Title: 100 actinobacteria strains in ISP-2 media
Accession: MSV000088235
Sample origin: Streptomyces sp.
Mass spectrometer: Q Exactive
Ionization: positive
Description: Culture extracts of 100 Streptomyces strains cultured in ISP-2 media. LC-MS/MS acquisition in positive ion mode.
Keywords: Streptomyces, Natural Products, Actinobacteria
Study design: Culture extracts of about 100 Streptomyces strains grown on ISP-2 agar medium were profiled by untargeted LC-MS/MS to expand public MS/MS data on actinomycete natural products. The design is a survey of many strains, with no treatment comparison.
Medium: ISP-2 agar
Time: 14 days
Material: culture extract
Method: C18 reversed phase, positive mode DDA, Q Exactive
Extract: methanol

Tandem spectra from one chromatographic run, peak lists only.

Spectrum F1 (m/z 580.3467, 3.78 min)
159.092 5
237.135 7
294.167 5
397.256 10
405.261 17
413.229 6
431.240 100
432.243 16
562.335 31
563.338 7

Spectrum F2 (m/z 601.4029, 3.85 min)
367.271 23
409.292 69
410.295 10
417.224 9
418.227 5
427.303 100
428.306 11
452.298 4
565.396 4
583.399 4

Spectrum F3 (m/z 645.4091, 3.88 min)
212.176 5
333.240 8
367.270 32
409.292 100
410.296 14
411.308 8
431.240 14
432.244 6
601.419 17
645.408 13

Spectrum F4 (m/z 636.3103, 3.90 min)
162.064 6
297.121 3
410.217 4
427.243 13
435.212 10
453.222 100
454.225 14
582.280 4
600.291 61
601.294 13

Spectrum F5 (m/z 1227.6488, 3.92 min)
237.135 2
405.261 16
413.230 2
431.240 94
432.243 8
449.251 3
578.309 2
596.319 100
597.322 14
614.330 3

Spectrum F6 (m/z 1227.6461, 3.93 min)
405.261 15
431.240 97
432.243 9
449.251 3
596.319 100
597.322 15
614.329 3

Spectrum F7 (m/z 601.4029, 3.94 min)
367.270 30
391.245 5
403.209 9
404.212 6
409.292 85
410.295 10
417.225 26
418.228 16
427.303 100
428.306 12

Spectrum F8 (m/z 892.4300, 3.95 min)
183.088 19
348.167 51
411.214 52
485.298 21
665.352 39
683.363 19
709.342 100
710.345 19
727.352 56
874.421 35

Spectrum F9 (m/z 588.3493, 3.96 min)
141.114 5
212.176 6
243.150 5
269.186 5
276.182 6
367.271 33
409.292 100
410.295 14
427.303 8
544.360 7

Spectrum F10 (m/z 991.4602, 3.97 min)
348.167 43
411.214 37
431.240 28
485.298 23
746.373 37
764.383 59
790.363 36
808.373 100
809.376 22
973.451 45

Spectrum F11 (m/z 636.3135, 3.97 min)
162.064 5
410.216 4
427.243 12
427.302 4
435.212 9
453.222 100
454.225 12
582.280 4
600.291 60
601.294 13

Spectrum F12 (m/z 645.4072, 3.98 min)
333.240 9
367.271 30
409.292 100
410.296 14
411.309 6
437.234 5
445.255 10
463.212 28
601.419 18
645.408 10
